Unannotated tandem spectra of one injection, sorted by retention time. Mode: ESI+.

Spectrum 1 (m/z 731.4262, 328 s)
Ion m/z	rel. int.
226.118	100
458.259	96
233.148	70
607.314	36
440.247	35
198.121	30
115.090	27
459.266	26
327.174	25
215.140	21
398.283	21
195.000	16
132.109	16
227.121	15

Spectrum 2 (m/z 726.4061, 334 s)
Ion m/z	rel. int.
115.088	100
102.059	86
226.117	74
384.273	72
520.329	46
254.248	41
356.271	27
726.407	26
309.152	20
385.273	16
187.142	14
255.247	14
244.126	13
198.127	13

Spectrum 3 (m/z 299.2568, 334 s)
Ion m/z	rel. int.
299.256	100
190.963	67
95.090	63
258.279	55
240.267	41
188.918	39
284.296	39
246.986	35
109.099	34
106.093	32
283.051	28
183.170	27
243.232	26
248.000	24

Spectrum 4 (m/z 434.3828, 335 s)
Ion m/z	rel. int.
328.317	100
434.381	68
284.296	55
372.340	30
176.128	18
373.349	16
329.318	13
146.120	13
132.103	12
285.301	11
98.989	9
266.290	8
240.265	7
282.052	7

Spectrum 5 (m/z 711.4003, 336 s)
Ion m/z	rel. int.
226.119	100
115.090	82
102.059	43
354.262	42
490.323	34
711.409	28
198.124	21
231.098	18
309.153	16
327.166	14
185.091	14
330.162	10
526.250	10
356.282	9

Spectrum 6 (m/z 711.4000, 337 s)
Ion m/z	rel. int.
226.120	100
115.090	91
102.058	63
354.258	57
711.404	39
198.125	30
537.485	25
227.121	17
384.273	14
231.098	14
187.145	13
109.106	13
535.266	12
181.101	12

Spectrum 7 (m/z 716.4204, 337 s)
Ion m/z	rel. int.
226.118	100
115.090	53
233.151	53
458.257	45
198.121	35
441.234	31
231.097	24
327.161	23
459.259	21
187.142	21
607.308	21
384.268	19
575.313	19
254.254	15

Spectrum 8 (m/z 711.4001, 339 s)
Ion m/z	rel. int.
115.089	100
226.119	76
102.059	76
354.261	53
711.392	44
490.325	40
526.263	25
326.269	23
355.268	19
537.484	17
535.270	17
231.096	17
534.772	16
227.121	15

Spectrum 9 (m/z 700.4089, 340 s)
Ion m/z	rel. int.
226.118	100
115.090	65
354.262	50
198.124	32
102.059	28
231.097	28
327.167	22
575.319	16
523.781	16
187.143	15
309.154	14
558.294	14
355.264	13
227.122	12

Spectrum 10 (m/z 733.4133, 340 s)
Ion m/z	rel. int.
115.090	100
733.412	67
226.119	65
268.262	57
102.060	56
398.288	53
370.294	38
534.768	30
534.355	24
526.257	21
399.293	21
724.903	20
187.147	15
198.127	14

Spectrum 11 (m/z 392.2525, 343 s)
Ion m/z	rel. int.
308.194	100
207.113	93
224.142	55
374.240	38
309.202	15
208.115	11
234.123	10
309.178	10
225.138	8
335.151	8
291.172	7
224.109	7
290.177	7
328.318	5

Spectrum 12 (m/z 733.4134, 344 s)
Ion m/z	rel. int.
226.120	100
115.089	99
102.058	84
398.291	79
268.262	74
733.410	63
370.293	54
534.350	43
198.126	27
534.772	26
195.008	26
227.124	21
352.283	18
535.273	18

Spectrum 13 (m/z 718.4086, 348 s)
Ion m/z	rel. int.
115.089	100
226.119	81
102.057	48
368.279	41
718.405	38
504.338	21
187.142	19
535.271	17
198.123	16
369.279	16
505.346	14
327.165	14
309.150	13
340.278	13

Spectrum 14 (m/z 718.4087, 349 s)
Ion m/z	rel. int.
115.090	100
226.116	81
368.277	54
102.060	39
718.402	34
198.125	27
504.344	25
534.767	20
526.258	17
340.283	16
369.277	14
526.762	13
327.166	13
535.265	9

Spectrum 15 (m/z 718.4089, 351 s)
Ion m/z	rel. int.
115.090	100
718.408	94
226.119	70
102.059	57
368.279	46
534.770	37
526.260	32
504.343	32
535.274	25
526.758	20
369.281	18
198.125	14
709.901	13
340.284	11

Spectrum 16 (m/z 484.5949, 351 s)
Ion m/z	rel. int.
115.090	100
102.059	86
226.117	52
393.159	40
433.181	39
243.112	34
450.709	30
136.074	28
441.693	27
446.696	26
260.147	24
95.089	23
450.204	23
455.188	23

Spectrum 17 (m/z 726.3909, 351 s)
Ion m/z	rel. int.
726.392	100
704.884	18
704.379	16
520.741	15
115.090	13
717.889	8
486.215	8
717.372	8
543.264	7
705.374	7
463.693	7
419.237	6
712.399	6
485.721	6

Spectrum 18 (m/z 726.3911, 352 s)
Ion m/z	rel. int.
726.389	100
226.118	44
102.059	31
115.089	25
521.242	23
485.699	18
520.738	14
712.896	14
542.746	13
412.304	13
690.413	12
282.284	12
368.281	11
627.406	11

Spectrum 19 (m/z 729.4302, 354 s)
Ion m/z	rel. int.
226.118	100
115.090	59
412.307	39
102.059	29
282.277	27
198.125	19
384.312	17
187.145	17
231.093	16
327.164	15
309.156	13
195.003	12
330.165	10
244.127	9

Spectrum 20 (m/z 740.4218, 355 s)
Ion m/z	rel. int.
115.089	100
226.119	98
102.059	85
740.426	84
412.306	79
384.309	52
282.281	46
534.768	28
548.362	28
535.274	28
526.254	20
394.291	19
265.256	16
413.301	16

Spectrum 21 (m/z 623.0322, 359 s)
Ion m/z	rel. int.
540.005	100
623.031	83
477.989	38
558.016	31
393.969	30
455.986	25
475.993	24
413.975	18
415.971	15
331.951	15
541.008	13
351.958	10
289.940	9
457.982	8

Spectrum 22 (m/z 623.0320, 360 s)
Ion m/z	rel. int.
623.031	100
540.005	95
477.988	39
558.016	35
393.970	22
475.993	19
455.986	19
413.977	16
541.008	13
415.972	13
331.953	9
457.985	7
289.943	7
351.960	6

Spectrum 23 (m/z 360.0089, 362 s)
Ion m/z	rel. int.
357.259	100
358.265	55
355.136	12
256.246	9
319.123	8
102.060	8
188.981	8
358.226	7
281.166	6
321.081	6
243.251	6
357.346	6
358.372	5
252.887	5

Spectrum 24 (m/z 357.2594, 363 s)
Ion m/z	rel. int.
357.257	100
296.292	12
296.327	6
355.331	5
209.113	4
231.045	4
111.043	4
170.194	4
261.015	4
245.160	4
355.254	4
184.194	3
211.141	3

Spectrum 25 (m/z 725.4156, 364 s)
Ion m/z	rel. int.
115.089	100
102.057	48
382.291	42
226.117	38
198.125	28
187.137	24
518.354	22
244.128	18
116.094	17
383.299	16
519.358	15
725.422	15
534.770	13
330.333	13

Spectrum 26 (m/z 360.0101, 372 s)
Ion m/z	rel. int.
357.358	100
299.167	34
300.294	30
189.030	27
256.267	26
175.047	23
210.088	23
287.157	21
339.341	21
340.293	18

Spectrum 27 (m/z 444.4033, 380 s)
Ion m/z	rel. int.
382.366	100
444.401	60
383.371	38
338.338	15
382.322	9
105.059	7
132.104	6
295.323	5
339.331	5
382.243	5
384.375	5
280.258	5
95.090	4

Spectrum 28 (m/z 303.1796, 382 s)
Ion m/z	rel. int.
171.016	100
155.022	25
237.098	12
172.016	11
121.018	10
137.009	10
221.101	8
153.009	8
173.012	5
165.978	5

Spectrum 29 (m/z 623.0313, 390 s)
Ion m/z	rel. int.
540.007	100
623.033	86
477.987	38
558.017	33
393.969	22
475.994	22
455.986	21
413.976	16
415.972	14
541.008	13
331.953	12
351.960	9
289.943	7
373.962	6

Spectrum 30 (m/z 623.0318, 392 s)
Ion m/z	rel. int.
540.005	100
623.032	93
477.987	43
558.018	32
475.994	30
393.968	27
455.988	23
413.976	15
415.970	15
331.952	14
541.006	14
351.960	11
287.947	6
333.948	6

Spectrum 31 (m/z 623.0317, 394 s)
Ion m/z	rel. int.
540.006	100
623.032	93
477.988	40
558.018	37
455.984	25
475.993	23
393.969	23
413.976	17
415.972	14
331.952	14
541.009	10
351.960	8
289.942	7
457.981	6

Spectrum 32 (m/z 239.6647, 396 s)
Ion m/z	rel. int.
218.135	100
204.120	35
165.105	14
151.090	12
196.106	12
189.098	8
157.092	6
203.113	6
150.085	5
225.147	5
190.105	5
155.074	5
143.081	4

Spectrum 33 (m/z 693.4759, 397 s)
Ion m/z	rel. int.
693.476	100
551.504	17
552.499	8
299.253	4
235.242	4
207.211	3
95.096	3
151.148	3
554.505	3
235.211	3
194.087	3
214.930	3
211.037	3
225.189	3

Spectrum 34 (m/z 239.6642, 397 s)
Ion m/z	rel. int.
218.135	100
165.103	20
204.118	20
143.077	12
203.112	10
134.100	7
182.096	6
224.130	6
225.153	6
137.075	6
196.104	5
144.078	5
151.090	4
190.101	4

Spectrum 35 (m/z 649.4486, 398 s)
Ion m/z	rel. int.
649.446	100
295.287	6
321.233	5
274.274	4
400.954	4
295.133	4
379.969	4
510.455	4
207.154	3
139.139	3
216.182	3
197.188	3

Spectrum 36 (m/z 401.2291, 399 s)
Ion m/z	rel. int.
340.355	100
401.225	28
341.352	15
384.387	9
150.115	8
102.094	8
399.311	7
256.261	6
338.341	6
146.121	5
296.335	4
342.347	4
384.347	4

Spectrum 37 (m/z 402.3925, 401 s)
Ion m/z	rel. int.
402.392	100
340.355	95
341.359	21
384.383	8
102.095	5

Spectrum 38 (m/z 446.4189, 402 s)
Ion m/z	rel. int.
446.418	100
384.382	89
340.355	34
385.386	21
146.119	14
132.104	8
296.327	5
102.096	4

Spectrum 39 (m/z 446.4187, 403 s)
Ion m/z	rel. int.
446.420	100
384.381	92
385.388	30
132.105	16
146.118	12
340.351	7
296.338	4
322.344	4

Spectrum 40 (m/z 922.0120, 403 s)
Ion m/z	rel. int.
922.022	100
580.161	6
248.135	5
193.059	5
583.783	5
332.219	4
310.868	4
789.993	4
751.355	4
314.278	4
179.019	4
537.471	4
604.774	4
214.131	4

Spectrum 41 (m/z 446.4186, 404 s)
Ion m/z	rel. int.
446.417	100
384.381	86
385.381	32
340.354	11
132.105	7
323.333	6
338.965	5
444.309	4
444.093	4
214.128	4
251.126	4
369.288	4
443.328	4
123.048	4

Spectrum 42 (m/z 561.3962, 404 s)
Ion m/z	rel. int.
561.395	100
163.114	11
101.063	7
352.719	7
102.053	6
328.957	5
355.225	5
366.870	4
223.169	4
320.155	4
226.221	4
453.126	4

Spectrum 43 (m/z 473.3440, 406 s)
Ion m/z	rel. int.
473.341	100
251.050	21
317.200	16
471.238	14
133.098	10
97.074	6
142.941	5
458.398	5
363.169	5
206.979	5
175.106	4
220.085	4
177.094	4
258.139	4

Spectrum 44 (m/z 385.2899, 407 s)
Ion m/z	rel. int.
385.288	100
366.375	13
324.327	9
135.087	7
198.080	7
173.056	7
356.227	6
174.086	6
123.047	5

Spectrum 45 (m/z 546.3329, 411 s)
Ion m/z	rel. int.
375.171	100
319.107	32
431.234	25
376.176	22
263.046	9
320.110	8
432.233	4

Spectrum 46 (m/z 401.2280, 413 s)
Ion m/z	rel. int.
129.021	100
139.005	68
401.226	64
185.081	54
157.015	46
111.012	20
340.354	17
317.201	12
253.146	7
399.304	6
180.103	6
190.961	6
318.199	5
186.087	5

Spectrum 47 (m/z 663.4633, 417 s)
Ion m/z	rel. int.
663.466	100
523.471	36
524.476	14
95.089	6
622.024	3
254.246	2
109.105	2
178.124	2
285.240	2
111.116	2
123.120	2
151.148	2
299.262	2
507.271	2

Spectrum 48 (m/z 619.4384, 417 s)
Ion m/z	rel. int.
619.439	100
540.005	98
477.988	41
558.015	33
393.969	24
475.990	23
455.987	22
413.976	17
415.969	11
331.951	10
351.958	10
289.942	9
457.981	7
541.003	7

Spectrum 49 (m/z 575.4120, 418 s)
Ion m/z	rel. int.
575.414	100
300.288	10
219.174	5
393.205	1
220.172	1
256.270	1
572.999	1
289.138	1
338.301	1
425.196	1
183.030	1
399.143	1
572.038	1
190.997	1

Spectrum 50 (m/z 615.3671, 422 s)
Ion m/z	rel. int.
133.103	100
147.081	23
149.098	17
134.106	10
105.074	4

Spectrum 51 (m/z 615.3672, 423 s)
Ion m/z	rel. int.
133.103	100
147.082	23
149.097	15
134.106	9

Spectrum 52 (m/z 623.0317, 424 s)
Ion m/z	rel. int.
540.006	100
623.030	81
477.989	39
558.017	36
475.993	27
393.969	25
455.987	23
413.974	19
331.953	15
415.972	14
541.011	11
351.959	10
289.942	9
353.953	9

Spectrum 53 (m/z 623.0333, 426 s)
Ion m/z	rel. int.
540.006	100
623.031	83
477.989	46
558.015	36
393.970	29
475.992	27
455.987	24
413.977	16
415.972	16
541.005	13
331.952	13
351.959	9
289.944	9
457.982	9

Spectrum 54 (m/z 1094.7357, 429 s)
Ion m/z	rel. int.
356.240	100
441.268	97
469.325	92
582.409	48
328.184	42
470.331	35
227.174	32
186.148	31
1094.741	29
681.483	28
442.272	24
583.406	21
357.244	21
299.229	18

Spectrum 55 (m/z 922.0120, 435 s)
Ion m/z	rel. int.
922.019	100
437.189	19
507.270	13
438.199	9
789.996	8
327.282	8
289.102	7
508.272	7
440.202	7
521.250	6
439.197	6
320.993	6
789.864	6
222.084	6

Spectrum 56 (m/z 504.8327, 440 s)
Ion m/z	rel. int.
227.175	100
199.181	97
201.124	75
324.213	65
328.185	53
229.119	48
195.175	42
502.375	33
441.267	33
342.202	31
342.220	30
102.059	23
245.184	23
130.052	20

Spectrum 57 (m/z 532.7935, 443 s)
Ion m/z	rel. int.
228.233	100
530.401	35
229.234	15
228.202	6
132.101	5
483.211	5
245.185	5
425.200	4

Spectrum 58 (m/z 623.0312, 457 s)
Ion m/z	rel. int.
540.006	100
623.032	88
477.990	39
558.016	34
393.969	26
475.992	24
455.987	24
413.976	17
415.969	15
331.953	15
541.006	10
351.958	10
289.942	8
457.983	7

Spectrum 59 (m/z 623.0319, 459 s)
Ion m/z	rel. int.
540.006	100
623.032	92
477.988	41
558.016	35
475.993	26
393.970	24
455.987	22
413.973	16
331.952	14
541.007	14
415.975	13
351.960	10
289.943	8
457.985	7

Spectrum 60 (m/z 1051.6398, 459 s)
Ion m/z	rel. int.
1046.668	100
1047.675	89
685.447	42
1022.679	26
1048.688	25
686.460	17
1023.680	17
451.311	14
227.174	13
441.268	13
469.327	12
338.234	12
326.244	9
199.181	8

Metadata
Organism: Bacillus subtilis
MS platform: maXis
This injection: genotype: morphotype T; strain: EA-CB0015
Project: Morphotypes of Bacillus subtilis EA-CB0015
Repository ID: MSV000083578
